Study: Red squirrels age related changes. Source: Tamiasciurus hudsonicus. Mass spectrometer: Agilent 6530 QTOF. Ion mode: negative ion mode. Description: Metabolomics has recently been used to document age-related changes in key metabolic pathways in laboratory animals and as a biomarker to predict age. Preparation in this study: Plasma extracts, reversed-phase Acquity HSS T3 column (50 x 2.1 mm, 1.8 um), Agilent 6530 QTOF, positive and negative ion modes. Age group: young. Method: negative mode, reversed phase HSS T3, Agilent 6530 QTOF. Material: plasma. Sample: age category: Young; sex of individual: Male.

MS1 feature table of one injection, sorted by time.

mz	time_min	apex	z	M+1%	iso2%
527.287	19.92	3.3e3	1	31	19
493.249	19.92	2.0e3	-	-	-
267.196	19.95	2.5e3	1	22	-
359.207	19.96	8.0e3	1	19	6
689.352	19.96	2.6e3	1	38	21
433.254	19.96	2.2e3	1	25	-
271.192	19.97	2.7e3	-	-	-
229.181	19.97	1.8e3	-	-	-
277.180	19.98	7.7e3	1	26	-
131.944	19.99	2.1e3	-	-	-
327.218	19.99	1.7e3	-	-	-
695.422	20.01	6.1e3	1	34	12
383.186	20.01	3.2e3	1	27	43
611.291	20.01	2.9e3	-	-	-
477.170	20.01	1.8e3	-	-	-
542.334	20.01	3.2e3	1	37	-
717.406	20.01	2.3e3	1	42	-
405.167	20.02	4.2e3	1	21	-
651.483	20.02	3.6e3	1	46	-
604.204	20.03	3.4e3	1	41	72
278.177	20.03	2.3e3	-	-	-
287.222	20.03	2.2e3	1	23	-
624.260	20.04	1.7e3	-	-	-
241.180	20.05	1.7e3	-	-	-
110.976	20.07	1.8e3	-	-	-
253.181	20.09	2.8e3	1	15	-
237.150	20.11	6.2e3	1	16	-
116.928	20.11	9.4e3	-	-	-
371.208	20.11	5.4e3	1	20	-
309.207	20.13	8.4e3	1	24	-
597.292	20.14	6.0e3	1	33	15
430.318	20.14	5.8e3	1	33	-
160.842	20.14	2.0e3	-	-	-
377.237	20.16	1.8e3	-	-	-
619.348	20.19	4.0e3	1	51	-
566.277	20.21	8.1e3	1	33	12
556.251	20.21	2.5e3	1	42	-
627.375	20.21	2.4e3	1	38	-
277.145	20.22	8.9e3	1	21	-
391.285	20.23	6.2e3	1	28	-
288.620	20.23	4.9e3	2	31	-
144.923	20.23	3.9e3	-	-	-
607.351	20.23	2.4e3	-	-	-
347.204	20.23	2.1e3	-	-	-
225.186	20.23	2.0e3	-	-	-
215.165	20.24	4.4e3	1	15	-
613.384	20.24	2.3e3	-	-	-
162.838	20.24	1.9e3	-	-	-
269.176	20.25	5.2e3	1	14	-
387.183	20.26	2.0e3	1	25	-
173.926	20.26	1.7e3	-	-	-
493.246	20.27	2.6e3	-	-	-
297.206	20.27	2.6e3	-	-	-
267.196	20.29	2.7e3	1	24	-
613.301	20.29	2.3e3	1	36	-
617.333	20.30	4.9e3	1	41	-
243.196	20.30	3.4e3	1	15	-
491.231	20.30	2.4e3	1	27	-
653.355	20.30	1.8e3	-	-	-
175.023	20.31	2.6e3	-	-	-
379.248	20.31	5.4e3	1	26	-
466.257	20.31	3.0e3	-	-	-
637.358	20.32	3.4e3	1	43	-
401.233	20.34	1.7e3	1	26	-
283.191	20.35	4.8e3	1	14	-
497.276	20.36	9.0e3	-	-	-
397.224	20.38	8.7e3	1	27	7
678.371	20.40	9.8e3	1	41	-
449.199	20.40	1.9e3	-	-	-
421.202	20.41	9.8e3	1	23	36
485.149	20.41	7.5e3	1	31	15
793.437	20.41	5.3e3	1	41	14
521.199	20.41	3.3e3	1	35	-
468.148	20.41	3.1e3	1	44	-
692.385	20.41	2.1e3	1	45	-
433.280	20.41	1.9e3	1	33	-
445.183	20.41	1.9e3	-	-	-
443.182	20.42	5.6e3	-	-	-
515.183	20.42	2.3e3	-	-	-
481.281	20.43	4.8e3	1	32	-
609.363	20.43	3.5e3	1	43	-
221.155	20.44	6.3e3	1	24	-
307.190	20.44	2.1e3	-	-	-
269.095	20.46	2.7e3	-	-	-
239.165	20.47	5.8e3	1	13	-
444.297	20.47	1.9e3	-	-	-
349.214	20.47	1.8e3	1	38	-
525.340	20.48	2.3e3	1	33	-
543.296	20.50	2.0e3	-	-	-
511.283	20.51	3.7e3	1	31	31
527.188	20.51	1.8e3	-	-	-
873.538	20.51	1.8e3	1	50	-
601.185	20.51	1.7e3	1	36	-
795.452	20.52	1.1e4	1	46	17
497.149	20.52	2.8e3	1	36	-
425.219	20.52	2.2e3	-	-	-
523.164	20.52	1.7e3	1	28	44
455.183	20.53	5.8e3	1	19	35
433.200	20.53	5.8e3	1	29	41
533.201	20.53	3.6e3	1	30	-
817.436	20.53	2.9e3	1	61	20
527.179	20.53	2.0e3	-	-	-
485.265	20.54	2.2e3	-	-	-
317.211	20.55	2.7e3	1	29	-
627.374	20.56	5.7e3	1	38	11
311.222	20.56	3.7e3	1	23	-
635.344	20.56	2.8e3	1	41	-
582.339	20.56	1.8e3	-	-	-
134.893	20.57	3.1e3	-	-	-
445.267	20.57	1.8e3	-	-	-
443.258	20.58	4.7e3	-	-	-
403.216	20.58	2.3e3	1	36	-
453.286	20.59	8.6e3	1	34	11
475.279	20.59	3.3e3	-	-	-
445.261	20.59	1.8e3	1	29	-
651.376	20.60	7.7e3	1	38	-
368.245	20.61	2.4e3	1	27	-
623.380	20.61	6.3e3	1	46	13
431.338	20.61	4.9e3	1	27	-
389.218	20.62	1.1e4	1	22	-
243.197	20.64	2.0e3	-	-	-
335.223	20.67	6.5e3	1	28	-
377.235	20.68	2.7e3	1	29	-
391.284	20.70	2.8e3	1	27	-
505.302	20.71	1.8e3	1	26	-
379.248	20.71	1.9e3	-	-	-
509.276	20.72	1.7e3	-	-	-
102.955	20.75	1.8e3	-	-	-
309.207	20.76	2.3e3	-	-	-
334.109	20.77	2.4e3	-	-	-
269.211	20.78	2.7e3	1	21	-
459.260	20.79	2.0e3	1	34	-
441.211	20.80	3.8e3	1	24	-
315.199	20.80	2.3e3	1	25	-
293.211	20.81	2.6e3	1	23	-
444.332	20.82	1.1e4	1	32	8
257.212	20.83	8.0e3	1	18	-
253.181	20.85	7.1e3	1	15	-
625.393	20.85	1.8e3	1	30	-
595.383	20.86	2.8e3	1	39	-
635.342	20.86	2.0e3	-	-	-
593.369	20.87	2.1e3	-	-	-
635.346	20.87	2.0e3	-	-	-
365.233	20.88	1.0e4	1	26	6
351.231	20.88	3.5e3	1	21	43
175.023	20.88	3.0e3	-	-	-
429.212	20.88	2.2e3	1	23	-
383.242	20.88	1.7e3	-	-	-
347.222	20.89	2.6e3	1	31	-
285.206	20.89	2.0e3	1	20	-
235.133	20.91	1.9e3	-	-	-
621.364	20.91	3.8e3	1	36	-
381.229	20.91	2.2e3	1	28	-
599.323	20.92	2.0e3	1	43	26
289.121	20.93	1.7e3	-	-	-
385.225	20.93	1.7e3	-	-	-
619.347	20.94	2.6e3	1	51	-
333.207	20.94	2.2e3	1	22	-
283.191	20.96	2.8e3	-	-	-
481.274	20.96	2.2e3	1	31	-
329.233	20.97	6.3e3	1	22	-
498.285	20.97	2.3e3	1	34	-
100.934	21.00	9.3e3	-	-	-
357.265	21.00	8.6e3	1	29	-
609.363	21.00	1.7e3	-	-	-
313.236	21.01	3.6e3	1	23	-
313.181	21.01	3.1e3	1	20	-
301.158	21.01	3.1e3	-	-	-
591.353	21.02	2.1e3	1	48	-
381.227	21.02	1.7e3	-	-	-
355.214	21.04	3.0e3	1	32	-
365.233	21.06	5.5e3	1	27	-
573.437	21.07	4.8e3	1	36	7
419.183	21.07	3.9e3	-	-	-
461.150	21.07	3.2e3	-	-	-
399.230	21.07	2.7e3	1	25	-
523.325	21.07	1.8e3	-	-	-
723.454	21.08	8.5e3	1	39	13
397.212	21.08	4.0e3	1	22	-
497.201	21.08	2.9e3	-	-	-
745.435	21.08	2.1e3	-	-	-
376.226	21.10	1.0e4	-	-	-
413.254	21.10	5.5e3	1	27	-
913.475	21.10	5.0e3	1	43	19
377.235	21.10	2.7e3	-	-	-
741.481	21.10	2.2e3	-	-	-
401.232	21.10	2.2e3	1	28	-
495.261	21.10	2.0e3	-	-	-
415.228	21.11	3.7e3	-	-	-
479.175	21.11	1.8e3	-	-	-
968.500	21.16	3.5e3	3	140	-
968.606	21.16	4.4e3	3	93	-
399.240	21.17	1.0e4	1	26	-
968.390	21.17	1.9e3	3	249	-
571.422	21.19	5.9e3	1	40	-
871.641	21.19	1.7e3	-	-	-
381.230	21.21	4.2e3	1	25	-
250.144	21.22	5.4e3	1	15	-
297.207	21.22	1.9e3	-	-	-
610.305	21.22	1.9e3	1	35	-
477.319	21.24	2.5e3	1	29	-
379.249	21.25	9.1e3	1	25	-
595.381	21.25	2.9e3	1	27	-
405.264	21.26	4.1e3	1	22	-
397.258	21.26	3.3e3	1	21	-
609.363	21.26	2.3e3	-	-	-
452.283	21.26	1.7e3	-	-	-
593.370	21.27	1.0e4	1	38	-
621.365	21.27	9.8e3	1	38	12
584.358	21.28	5.1e3	1	36	9
383.243	21.29	2.2e3	-	-	-
289.252	21.29	1.8e3	-	-	-
351.230	21.30	5.2e3	1	26	44
333.207	21.30	4.6e3	-	-	-
307.189	21.30	4.6e3	1	16	-
229.180	21.30	3.0e3	1	23	-
387.311	21.31	4.2e3	1	26	-
423.285	21.31	2.6e3	1	28	41
435.260	21.33	2.3e3	-	-	-
391.259	21.34	1.7e3	-	-	-
389.269	21.35	2.0e3	1	22	-
343.249	21.35	1.9e3	-	-	-
329.233	21.37	6.0e3	1	19	-
359.207	21.37	2.3e3	-	-	-
405.264	21.39	9.3e3	1	24	-
407.278	21.39	2.9e3	1	29	-
512.300	21.41	9.8e3	1	29	7
536.299	21.41	3.1e3	-	-	-
381.241	21.41	1.8e3	-	-	-
356.278	21.42	1.9e3	-	-	-
337.233	21.44	1.7e3	1	18	-
267.196	21.45	4.9e3	1	18	-
269.211	21.45	3.0e3	-	-	-
465.320	21.45	2.6e3	1	36	-
174.956	21.46	5.1e3	-	-	-
353.193	21.46	1.9e3	-	-	-
331.204	21.46	5.5e3	1	20	-
363.217	21.46	4.9e3	-	-	-
373.259	21.46	4.8e3	1	25	-
397.255	21.46	1.7e3	-	-	-
265.149	21.47	9.8e3	-	-	-
399.240	21.47	1.9e3	-	-	-
501.301	21.48	5.2e3	1	29	14
319.227	21.48	2.9e3	1	25	-
407.263	21.48	1.8e3	-	-	-
355.248	21.50	5.3e3	1	19	-
288.620	21.50	3.1e3	2	37	-
511.292	21.52	1.1e4	1	33	-
637.361	21.52	5.4e3	1	38	-
605.370	21.52	2.6e3	1	39	-
501.101	21.52	1.7e3	-	-	-
387.239	21.53	8.1e3	1	25	-
339.217	21.53	2.9e3	1	21	-
451.305	21.53	2.8e3	1	45	-
611.381	21.53	1.8e3	1	37	-
569.286	21.53	1.8e3	-	-	-
329.191	21.53	1.7e3	-	-	-
469.363	21.54	9.2e3	1	29	-
307.203	21.54	2.4e3	-	-	-
391.263	21.54	2.1e3	-	-	-
433.202	21.54	1.7e3	-	-	-
443.227	21.55	5.1e3	-	-	-
410.195	21.55	4.2e3	2	54	-
739.426	21.55	1.7e3	1	41	-
475.174	21.55	1.7e3	-	-	-
315.197	21.56	9.4e3	-	-	-
377.226	21.56	7.3e3	-	-	-
753.907	21.56	3.5e3	-	-	-
461.277	21.56	3.0e3	-	-	-
394.190	21.56	2.4e3	-	-	-
775.389	21.56	1.0e4	1	44	-
269.211	21.56	3.3e3	1	27	-
377.705	21.56	1.8e3	-	-	-
343.247	21.56	1.8e3	-	-	-
357.211	21.57	2.4e3	-	-	-
423.275	21.58	8.2e3	1	29	-
403.236	21.58	2.5e3	1	28	-
425.185	21.58	1.8e3	-	-	-
363.216	21.59	1.2e4	1	21	-
243.196	21.59	8.7e3	1	15	-
477.320	21.59	4.1e3	1	31	-
467.301	21.59	2.9e3	1	33	-
395.161	21.59	2.8e3	-	-	-
431.203	21.59	2.7e3	-	-	-
364.218	21.59	2.6e3	-	-	-
591.386	21.59	2.0e3	1	43	-
445.291	21.60	2.7e3	-	-	-
382.204	21.60	1.8e3	-	-	-
293.212	21.61	1.1e4	1	22	-
405.264	21.61	9.9e3	1	29	-
553.410	21.61	6.0e3	1	39	-
511.291	21.61	8.3e3	-	-	-
379.250	21.61	5.8e3	-	-	-
381.262	21.62	4.3e3	1	30	-
577.408	21.63	5.6e3	1	37	12
655.352	21.63	4.2e3	1	46	-
580.287	21.64	6.0e3	1	31	-
570.258	21.64	2.0e3	-	-	-
395.254	21.65	3.7e3	-	-	-
515.311	21.65	3.6e3	-	-	-
762.528	21.65	2.0e3	1	45	-
494.289	21.66	7.1e3	1	29	-
525.343	21.66	6.1e3	1	36	-
484.305	21.66	4.1e3	-	-	-
317.212	21.66	2.0e3	-	-	-
501.101	21.66	1.8e3	-	-	-
475.292	21.67	1.2e4	1	28	-
299.222	21.67	6.0e3	-	-	-
441.286	21.67	1.9e3	-	-	-
497.286	21.67	1.7e3	-	-	-
378.262	21.67	1.7e3	-	-	-
271.228	21.69	1.1e4	1	16	-
443.230	21.70	3.1e3	1	33	-
395.270	21.70	2.4e3	-	-	-
314.238	21.70	2.2e3	-	-	-
317.215	21.70	1.8e3	1	29	-
335.221	21.71	5.2e3	1	24	-
394.147	21.71	4.8e3	-	-	-
850.522	21.71	4.7e3	1	55	22
892.556	21.71	4.6e3	1	59	18
347.204	21.71	4.2e3	-	-	-
411.148	21.71	3.9e3	1	30	-
413.289	21.71	3.6e3	1	30	-
395.169	21.71	3.1e3	-	-	-
634.245	21.71	3.1e3	1	38	17
667.417	21.71	2.9e3	1	37	15
812.545	21.71	2.5e3	1	42	-
353.231	21.71	2.2e3	-	-	-
430.124	21.71	2.1e3	1	40	49
645.433	21.71	2.0e3	-	-	-
630.303	21.71	8.1e3	1	34	-
359.223	21.71	6.8e3	-	-	-
377.263	21.71	5.1e3	-	-	-
433.292	21.71	4.7e3	1	31	-
620.276	21.71	2.6e3	-	-	-
298.156	21.71	2.6e3	-	-	-
648.264	21.71	2.5e3	1	41	-
323.222	21.71	2.5e3	1	32	-
436.091	21.71	2.2e3	-	-	-
433.131	21.71	2.0e3	-	-	-
391.164	21.71	2.0e3	-	-	-
269.212	21.72	2.5e3	-	-	-
698.291	21.72	1.9e3	-	-	-
467.305	21.73	1.1e4	1	27	-
457.277	21.73	4.4e3	-	-	-
465.319	21.73	4.0e3	1	35	-
449.281	21.73	2.4e3	1	27	-
459.272	21.73	2.0e3	-	-	-
535.328	21.74	6.3e3	1	37	-
527.308	21.74	2.2e3	-	-	-
526.311	21.74	1.7e3	-	-	-
475.272	21.75	7.7e3	1	21	-
223.170	21.75	5.4e3	1	20	-
541.338	21.75	2.4e3	-	-	-
611.379	21.75	2.4e3	1	46	18
542.251	21.75	1.9e3	-	-	-
527.192	21.75	1.7e3	-	-	-
378.263	21.76	2.0e3	-	-	-
537.339	21.76	2.0e3	-	-	-
477.251	21.76	2.5e3	-	-	-
528.290	21.76	2.0e3	-	-	-
102.953	21.76	1.9e3	-	-	-
571.420	21.76	1.8e3	1	42	-
538.316	21.77	9.1e3	1	34	16
487.317	21.77	2.4e3	1	36	-
383.270	21.77	2.2e3	-	-	-
429.266	21.77	2.1e3	-	-	-
553.410	21.78	7.5e3	1	39	-
431.288	21.78	4.7e3	-	-	-
793.438	21.78	1.8e3	1	61	-
363.217	21.79	4.4e3	-	-	-
449.287	21.79	2.3e3	-	-	-
393.267	21.80	3.5e3	1	35	-
437.284	21.80	2.2e3	1	28	-
469.316	21.81	2.5e3	-	-	-
423.276	21.81	1.9e3	-	-	-
478.167	21.81	1.8e3	-	-	-
436.200	21.81	1.7e3	-	-	-
623.380	21.82	6.7e3	1	40	12
397.175	21.82	5.2e3	-	-	-
577.405	21.82	3.9e3	-	-	-
446.230	21.82	3.8e3	-	-	-
396.217	21.82	2.9e3	-	-	-
117.928	21.82	2.2e3	-	-	-
398.172	21.82	2.1e3	-	-	-
403.132	21.82	2.1e3	-	-	-
584.356	21.82	2.0e3	1	48	-
318.070	21.83	1.1e4	1	30	33
319.228	21.83	1.1e4	1	25	-
355.203	21.83	1.1e4	1	25	36
586.316	21.83	6.8e3	-	-	-
519.403	21.83	4.6e3	1	36	-
257.130	21.83	4.4e3	-	-	-
617.475	21.83	4.2e3	1	36	-
134.894	21.83	4.1e3	-	-	-
433.220	21.83	3.5e3	-	-	-
416.144	21.83	3.1e3	-	-	-
936.689	21.83	2.9e3	1	48	-
477.303	21.83	2.4e3	-	-	-
450.273	21.83	2.3e3	-	-	-
